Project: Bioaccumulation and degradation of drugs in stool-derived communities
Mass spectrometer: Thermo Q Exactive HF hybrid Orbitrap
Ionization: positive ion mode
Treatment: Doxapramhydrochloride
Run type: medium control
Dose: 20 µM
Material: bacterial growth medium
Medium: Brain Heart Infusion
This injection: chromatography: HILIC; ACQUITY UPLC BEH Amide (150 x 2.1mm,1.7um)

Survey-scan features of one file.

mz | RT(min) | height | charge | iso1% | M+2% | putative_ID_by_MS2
158.0347 | 0.59 | 1.1e7 | - | - | - |
79.0216 | 0.60 | 5.4e9 | 1 | 0 | - |
157.0353 | 0.60 | 7.4e8 | 1 | 4 | 9 | C4H13O2S2+
80.0250 | 0.60 | 1.5e8 | 1 | 10 | 6 |
256.9600 | 0.60 | 6.5e7 | 1 | 6 | - |
80.0211 | 0.60 | 4.8e7 | 1 | 3 | 18 |
144.9879 | 0.60 | 2.3e7 | - | - | - |
120.0480 | 0.60 | 1.3e7 | - | - | - |
61.0112 | 0.60 | 2.2e7 | 1 | 5 | 12 |
79.0217 | 0.61 | 5.1e9 | 1 | 0 | - |
258.9555 | 0.62 | 4.9e6 | - | - | - |
79.0216 | 0.63 | 5.1e9 | 1 | 0 | - |
63.9983 | 0.64 | 2.9e7 | - | - | - |
123.0555 | 0.65 | 8.1e7 | 1 | 6 | - | Nicotinamide, C6H6N2O [M+H]+
110.0603 | 0.68 | 3.1e7 | - | - | - | C6H8NO+
79.0351 | 0.68 | 1.2e7 | - | - | - |
183.1129 | 0.68 | 5.5e6 | - | - | - | C9H15N2O2+
261.1234 | 0.69 | 1.6e7 | 1 | 14 | - | cyclo(tyrosyl-prolyl), C14H16N2O3 [M+H]+
81.0175 | 0.69 | 1.1e8 | - | - | - |
132.1020 | 0.69 | 1.3e7 | - | - | - |
199.1078 | 0.69 | 7.4e6 | - | - | - |
218.1387 | 0.69 | 5.8e6 | - | - | - | C10H20NO4+
381.2448 | 0.70 | 1.2e7 | 1 | 12 | - |
126.0551 | 0.70 | 8.1e6 | 1 | 7 | - | C6H8NO2+
169.0972 | 0.70 | 6.2e6 | 1 | 13 | - | C8H13N2O2+
167.0816 | 0.70 | 5.3e6 | - | - | - | C8H11N2O2+
80.0253 | 0.71 | 3.7e7 | - | - | - |
86.0604 | 0.71 | 8.4e6 | - | - | - |
80.0250 | 0.72 | 3.1e7 | 1 | 8 | - |
155.0816 | 0.72 | 7.5e6 | 1 | 9 | - |
86.0605 | 0.72 | 3.0e7 | 1 | 5 | - |
146.0812 | 0.72 | 2.0e7 | 1 | 7 | - |
81.0175 | 0.73 | 4.5e7 | - | - | - |
193.1700 | 0.74 | 8.0e6 | - | - | - | C12H21N2+
124.0871 | 0.76 | 5.1e6 | - | - | - | C6H10N3+
81.0175 | 0.77 | 2.2e7 | - | - | - |
98.0604 | 0.77 | 6.5e6 | 1 | 6 | - |
182.1289 | 0.77 | 5.9e6 | - | - | - |
169.0761 | 0.77 | 4.9e6 | - | - | - |
179.1543 | 0.78 | 1.2e7 | - | - | - |
314.2075 | 0.79 | 1.0e7 | 1 | 16 | - | C15H28N3O4+
80.0250 | 0.80 | 7.7e6 | - | - | - |
110.0203 | 0.80 | 5.8e6 | - | - | - |
182.9852 | 0.81 | 3.1e7 | - | - | - |
140.0707 | 0.81 | 8.9e6 | - | - | - | C7H10NO2+
102.1281 | 0.81 | 1.0e7 | - | - | - | C6H16N+
141.9587 | 0.81 | 8.8e6 | 1 | 3 | - |
213.1387 | 0.81 | 7.9e6 | 1 | 15 | - | C14H17N2+
165.1387 | 0.82 | 2.5e7 | 1 | 11 | - | C10H17N2+
191.1543 | 0.82 | 9.2e6 | 1 | 13 | - | C12H19N2+
132.1021 | 0.83 | 1.1e7 | - | - | - |
293.1133 | 0.84 | 7.0e6 | - | - | - |
124.0871 | 0.84 | 6.4e6 | - | - | - | C6H10N3+
199.1230 | 0.85 | 1.1e7 | 1 | 14 | - | C13H15N2+
185.0922 | 0.85 | 8.7e6 | 1 | 9 | - |
250.1164 | 0.85 | 7.1e6 | 1 | 13 | - |
157.0973 | 0.85 | 7.0e6 | 1 | 6 | - | C7H13N2O2+
79.0217 | 0.87 | 1.2e8 | - | - | - |
298.0970 | 0.87 | 8.0e7 | 1 | 11 | 4 | 5'-methylthioadenosine, C11H15N5O3S [M+H]+
228.1344 | 0.87 | 6.1e7 | 1 | 11 | - | C10H18N3O3+
211.1078 | 0.87 | 1.2e7 | 1 | 11 | - | C10H15N2O3+
151.1231 | 0.89 | 3.3e7 | 1 | 9 | - | C9H15N2+
213.1235 | 0.89 | 6.4e6 | 1 | 11 | - | C10H17N2O3+
88.1125 | 0.89 | 5.0e6 | - | - | - |
243.1342 | 0.92 | 9.6e6 | 1 | 12 | - | C11H19N2O4+
262.1188 | 0.92 | 6.1e6 | - | - | - | C13H16N3O3+
185.1074 | 0.93 | 1.0e7 | 1 | 13 | - | C12H13N2+
61.0402 | 0.93 | 5.3e6 | - | - | - |
186.0762 | 0.94 | 6.2e6 | 1 | 9 | - | C8H12NO4+
220.1180 | 0.96 | 5.9e7 | 1 | 10 | 1 | C9H18NO5+
183.0916 | 0.96 | 6.4e6 | - | - | - |
242.1000 | 0.96 | 6.3e6 | 1 | 9 | - |
124.0871 | 0.97 | 7.4e6 | - | - | - | C6H10N3+
79.0217 | 0.99 | 7.3e7 | - | - | - |
242.1500 | 0.99 | 6.8e7 | - | - | - |
225.1234 | 0.99 | 1.2e7 | - | - | - | C11H17N2O3+
199.1078 | 1.00 | 3.3e7 | 1 | 9 | 1 | C9H15N2O3+
264.1320 | 1.00 | 1.2e7 | 1 | 13 | - |
243.1538 | 1.01 | 5.7e6 | - | - | - |
132.1020 | 1.02 | 2.1e7 | - | - | - | C6H14NO2+
411.2604 | 1.02 | 2.0e7 | - | - | - | C20H35N4O5+
175.1078 | 1.02 | 1.2e7 | 1 | 8 | - |
185.0921 | 1.02 | 1.1e7 | - | - | - | C8H13N2O3+
255.0063 | 1.02 | 5.1e6 | 1 | 10 | 12 |
86.0968 | 1.03 | 6.3e6 | 1 | 7 | - |
124.0871 | 1.04 | 8.1e6 | - | - | - | C6H10N3+
427.2553 | 1.04 | 9.3e6 | 1 | 22 | 3 | C20H35N4O6+
124.0395 | 1.05 | 3.6e7 | 1 | 6 | - | C6H6NO2+
79.0217 | 1.06 | 5.7e7 | - | - | - |
214.1186 | 1.06 | 1.3e7 | 1 | 8 | - | C9H16N3O3+
330.2025 | 1.06 | 1.2e7 | - | - | - | C15H28N3O5+
215.1391 | 1.06 | 5.1e6 | 1 | 12 | - |
246.0908 | 1.06 | 5.1e6 | - | - | - | C9H16N3O3S+
227.1026 | 1.08 | 3.6e7 | 1 | 11 | 1 |
140.0819 | 1.08 | 8.9e6 | 1 | 7 | - | C6H10N3O+
209.0921 | 1.08 | 8.5e6 | 1 | 10 | - | C10H13N2O3+
124.0871 | 1.09 | 8.4e6 | - | - | - | C6H10N3+
150.0775 | 1.10 | 7.0e6 | 1 | 8 | - |
195.1493 | 1.10 | 6.0e6 | 1 | 12 | - | C11H19N2O+
88.1125 | 1.10 | 5.7e6 | - | - | - |
213.1063 | 1.13 | 5.8e6 | - | - | - |
170.0812 | 1.15 | 2.4e7 | 1 | 8 | 2 | C8H12NO3+
226.1187 | 1.15 | 1.6e7 | - | - | - | C10H16N3O3+
178.1339 | 1.15 | 1.1e7 | 1 | 10 | - | C10H16N3+
124.0871 | 1.15 | 8.5e6 | - | - | - | C6H10N3+
171.0764 | 1.15 | 6.7e6 | 1 | 7 | - |
74.0969 | 1.15 | 5.3e6 | - | - | - |
212.1030 | 1.17 | 6.0e7 | - | - | - | C9H14N3O3+
195.0765 | 1.17 | 2.2e7 | 1 | 8 | - | C9H11N2O3+
137.1074 | 1.17 | 3.7e7 | 1 | 9 | - | C8H13N2+
184.1081 | 1.18 | 1.1e7 | - | - | - | C8H14N3O2+
198.1853 | 1.18 | 8.1e6 | - | - | - | C12H24NO+
245.0956 | 1.19 | 6.4e7 | 1 | 11 | 4 | C10H17N2O3S+
79.0217 | 1.19 | 4.5e7 | - | - | - |
196.1697 | 1.19 | 1.9e7 | - | - | - | C12H22NO+
124.0871 | 1.19 | 1.0e7 | - | - | - | C6H10N3+
181.0972 | 1.19 | 8.0e6 | 1 | 11 | - | C9H13N2O2+
290.1534 | 1.19 | 5.8e6 | 1 | 14 | 6 | C12H24N3O3S+
149.1074 | 1.23 | 8.9e6 | 1 | 9 | - | C9H13N2+
88.1125 | 1.23 | 6.8e6 | - | - | - |
111.0920 | 1.23 | 5.1e6 | - | - | - | C6H11N2+
276.1345 | 1.24 | 4.0e7 | 1 | 15 | 1 | C14H18N3O3+
228.1344 | 1.24 | 8.0e6 | - | - | - | C10H18N3O3+
259.1079 | 1.24 | 5.3e6 | - | - | - |
79.0217 | 1.26 | 4.3e7 | - | - | - |
124.0871 | 1.26 | 1.0e7 | - | - | - | C6H10N3+
79.0218 | 1.27 | 3.8e7 | - | - | - |
86.0605 | 1.27 | 1.0e7 | 1 | 5 | - | C4H8NO+
147.0765 | 1.27 | 9.4e6 | 1 | 6 | - |
206.1025 | 1.30 | 1.4e7 | - | - | - | C8H16NO5+
124.0871 | 1.33 | 1.0e7 | - | - | - |
183.1129 | 1.33 | 7.2e6 | 1 | 10 | - |
79.0217 | 1.35 | 2.9e7 | - | - | - |
123.0919 | 1.36 | 2.9e7 | - | - | - | C7H11N2+
167.1180 | 1.36 | 5.1e6 | 1 | 10 | - | C9H15N2O+
158.0813 | 1.39 | 1.9e7 | - | - | - | C7H12NO3+
124.0871 | 1.39 | 9.5e6 | - | - | - | C6H10N3+
135.0918 | 1.39 | 8.1e6 | 1 | 8 | - | C8H11N2+
427.2554 | 1.39 | 6.4e6 | 1 | 24 | - |
227.1027 | 1.39 | 2.7e7 | 1 | 10 | 1 |
118.0865 | 1.39 | 7.3e6 | 1 | 6 | - |
132.1020 | 1.42 | 1.1e7 | - | - | - |
234.0850 | 1.42 | 5.3e6 | 1 | 10 | 3 | C9H13N3NaO3+
124.0871 | 1.44 | 1.0e7 | - | - | - | C6H10N3+
158.0813 | 1.45 | 3.2e7 | 1 | 7 | 1 | C7H12NO3+
212.1030 | 1.45 | 6.3e7 | 1 | 10 | 1 | C9H14N3O3+
118.0865 | 1.47 | 5.9e6 | - | - | - |
163.1329 | 1.52 | 7.3e6 | - | - | - |
184.0639 | 1.54 | 3.2e7 | - | - | - | C5H14NO4S+
245.0955 | 1.56 | 3.2e7 | 1 | 11 | 5 | C10H17N2O3S+
124.0871 | 1.56 | 1.2e7 | 1 | 6 | - | C6H10N3+
88.1125 | 1.56 | 1.4e7 | 1 | 6 | - | C5H14N+
226.1187 | 1.56 | 1.3e7 | 1 | 9 | - | C10H16N3O3+
109.0763 | 1.58 | 1.9e7 | 1 | 6 | - | C6H9N2+
105.0702 | 1.58 | 1.5e7 | - | - | - | C8H9+
132.1020 | 1.61 | 9.6e6 | - | - | - |
328.1868 | 1.62 | 1.0e7 | 1 | 15 | 3 | C15H26N3O5+
153.1023 | 1.62 | 6.8e6 | - | - | - | C8H13N2O+
136.0618 | 1.63 | 3.7e8 | 1 | 6 | - | C5H6N5+
79.0217 | 1.63 | 2.8e7 | - | - | - |
378.1886 | 1.63 | 9.9e6 | 1 | 18 | - |
485.2609 | 1.63 | 8.7e6 | 1 | 24 | 4 |
243.1341 | 1.64 | 5.9e7 | 1 | 12 | 1 |
137.0589 | 1.64 | 6.6e6 | 1 | 6 | - |
105.0702 | 1.65 | 2.7e7 | 1 | 8 | - |
122.0966 | 1.65 | 2.2e7 | 1 | 8 | - |
194.1653 | 1.65 | 7.4e6 | 1 | 12 | - | C11H20N3+
137.0458 | 1.66 | 4.6e7 | - | - | - |
186.0874 | 1.66 | 5.1e6 | 1 | 8 | - | C7H12N3O3+
219.0799 | 1.68 | 1.5e7 | 1 | 9 | 5 | C8H15N2O3S+
272.1004 | 1.68 | 1.2e7 | 1 | 12 | - |
124.0871 | 1.69 | 9.4e6 | - | - | - | C6H10N3+
137.0459 | 1.70 | 1.9e8 | 1 | 5 | - |
206.1024 | 1.70 | 1.1e7 | 1 | 10 | - | C8H16NO5+
404.1428 | 1.71 | 2.9e7 | 1 | 19 | 2 |
164.0820 | 1.71 | 2.8e7 | 1 | 8 | - | C8H10N3O+
102.1281 | 1.71 | 1.3e7 | - | - | - | C6H16N+
74.0969 | 1.71 | 5.5e6 | - | - | - |
60.0450 | 1.71 | 5.4e6 | - | - | - |
268.1041 | 1.72 | 4.8e8 | 1 | 10 | 1 |
200.1031 | 1.72 | 9.9e6 | 1 | 9 | - | C8H14N3O3+
250.1048 | 1.72 | 9.8e6 | 1 | 12 | - |
183.0765 | 1.72 | 5.5e6 | 1 | 10 | - |
67.0252 | 1.72 | 5.3e6 | - | - | - |
95.0607 | 1.73 | 1.3e7 | - | - | - |
88.1125 | 1.73 | 7.5e6 | - | - | - |
223.1441 | 1.73 | 4.9e6 | 1 | 18 | - | C12H19N2O2+
84.0812 | 1.74 | 5.7e6 | - | - | - | C5H10N+
83.0608 | 1.74 | 5.1e6 | - | - | - |
115.0635 | 1.75 | 1.4e7 | 1 | 6 | - |
114.0664 | 1.76 | 1.3e9 | 1 | 0 | - | C4H8N3O+
227.1251 | 1.76 | 2.9e8 | 1 | 8 | - |
115.0698 | 1.76 | 5.8e7 | 1 | 2 | - |
79.0217 | 1.76 | 2.0e7 | - | - | - |
95.0607 | 1.76 | 1.5e7 | 1 | 5 | - |
228.1222 | 1.76 | 6.3e6 | - | - | - |
214.0897 | 1.76 | 3.9e7 | - | - | - |
129.1024 | 1.76 | 1.4e7 | - | - | - | C6H13N2O+
117.0853 | 1.76 | 8.8e6 | - | - | - |
99.0920 | 1.76 | 7.0e6 | - | - | - | C5H11N2+
